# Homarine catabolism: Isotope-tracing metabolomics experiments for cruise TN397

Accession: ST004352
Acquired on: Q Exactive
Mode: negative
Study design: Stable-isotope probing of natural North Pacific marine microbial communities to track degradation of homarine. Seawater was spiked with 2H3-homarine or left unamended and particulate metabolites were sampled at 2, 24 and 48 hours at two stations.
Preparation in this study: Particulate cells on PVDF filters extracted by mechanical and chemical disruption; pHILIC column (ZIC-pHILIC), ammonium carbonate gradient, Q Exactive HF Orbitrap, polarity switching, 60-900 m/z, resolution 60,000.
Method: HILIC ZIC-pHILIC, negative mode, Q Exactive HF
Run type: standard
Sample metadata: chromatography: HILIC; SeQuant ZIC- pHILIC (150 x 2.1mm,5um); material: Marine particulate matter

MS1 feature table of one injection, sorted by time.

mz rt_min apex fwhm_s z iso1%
89.013 22.74 2.5e5 72 - -
152.046 22.74 2.4e5 62 - -
139.050 22.74 1.8e5 48 - -
173.046 22.74 1.8e5 44 - -
138.030 22.74 1.8e5 43 - -
123.019 22.74 1.7e5 49 - -
110.024 22.74 1.5e5 49 - -
137.046 22.74 1.3e5 36 - -
151.051 22.74 1.3e5 43 - -
117.020 22.74 1.1e5 20 - -
147.030 22.74 1.1e5 23 - -
162.078 22.74 9.1e4 8 - -
135.019 22.74 8.6e4 48 - -
125.071 22.74 7.3e4 68 - -
155.036 22.74 5.8e4 59 - -
170.047 22.74 5.6e4 10 - -
146.046 22.74 5.2e4 12 - -
132.030 22.74 5.2e4 7 - -
98.035 22.76 1.7e5 34 - -
61.027 22.76 8.2e4 23 - -
93.020 22.76 4.7e4 10 - -
226.073 22.76 3.9e4 7 - -
110.037 22.76 3.9e4 39 - -
112.039 22.77 1.4e5 52 - -
193.073 22.77 1.0e5 59 - -
119.048 22.77 3.8e4 9 - -
61.002 22.79 1.9e5 5 - -
120.019 22.80 1.6e5 48 - -
92.032 22.80 1.0e5 61 - -
154.061 22.80 9.4e4 41 - -
228.089 22.80 8.1e4 23 - -
102.019 22.80 6.0e4 23 - -
153.066 22.80 4.8e4 17 - -
123.055 22.82 4.4e5 222 - -
118.040 22.82 4.4e5 128 - -
65.997 22.82 4.0e5 42 - -
73.016 22.82 3.7e5 43 - -
119.024 22.82 3.1e5 20 - -
149.046 22.82 3.0e5 67 - -
189.078 22.82 2.2e5 43 - -
146.035 22.82 1.9e5 59 - -
72.992 22.82 1.8e5 48 - -
166.062 22.82 1.7e5 47 - -
127.050 22.82 1.6e5 47 - -
179.057 22.82 1.3e5 41 - -
135.067 22.82 1.1e5 81 - -
158.035 22.82 8.7e4 10 - -
167.057 22.82 7.4e4 49 - -
196.062 22.82 7.3e4 45 - -
203.093 22.82 6.8e4 58 - -
99.044 22.82 3.7e4 8 - -
199.073 22.82 3.7e4 6 - -
115.003 22.82 3.5e4 4 - -
226.902 22.82 3.2e4 7 - -
140.046 22.83 2.3e5 48 - -
72.008 22.83 1.5e5 108 - -
119.035 22.83 7.1e4 59 - -
207.088 22.83 4.8e4 18 - -
96.959 22.85 1.7e5 6 - -
109.003 22.85 5.2e4 19 - -
124.032 22.85 3.9e4 7 - -
172.051 22.87 6.7e4 20 - -
87.019 22.90 1.5e5 84 - -
191.057 22.90 1.2e5 6 - -
151.062 22.90 1.1e5 22 - -
174.067 22.90 9.5e4 24 - -
96.019 22.90 8.5e4 26 - -
112.051 22.90 8.0e4 9 - -
155.045 22.90 7.2e4 6 - -
168.077 22.90 5.9e4 19 - -
229.084 22.90 5.0e4 17 - -
158.072 22.90 5.0e4 5 - -
108.027 22.90 5.0e4 13 - -
114.055 22.90 4.6e4 6 - -
167.046 22.90 4.1e4 20 - -
164.057 22.90 4.0e4 13 - -
181.073 22.90 3.9e4 10 - -
150.030 22.93 1.7e5 48 - -
94.004 22.93 1.7e5 6 - -
85.040 22.93 9.0e4 48 - -
61.009 22.93 7.8e4 10 - -
159.030 22.93 7.8e4 55 - -
89.980 22.93 7.7e4 52 - -
92.013 22.93 7.6e4 42 - -
93.028 22.93 6.9e4 49 - -
127.014 22.93 6.5e4 42 - -
200.057 22.93 6.1e4 64 - -
80.024 22.93 5.8e4 7 - -
192.077 22.93 5.6e4 27 - -
143.045 22.93 5.1e4 22 - -
106.016 22.93 3.4e4 10 - -
124.051 22.94 4.8e5 65 - -
110.043 22.94 1.5e5 95 - -
156.041 22.94 5.4e4 6 - -
144.975 22.94 3.4e4 10 - -
61.017 22.96 4.0e5 9 - -
227.057 22.97 4.6e4 26 - -
117.928 22.97 4.3e4 11 - -
61.027 23.01 8.2e4 12 - -
61.004 23.01 7.1e4 23 - -
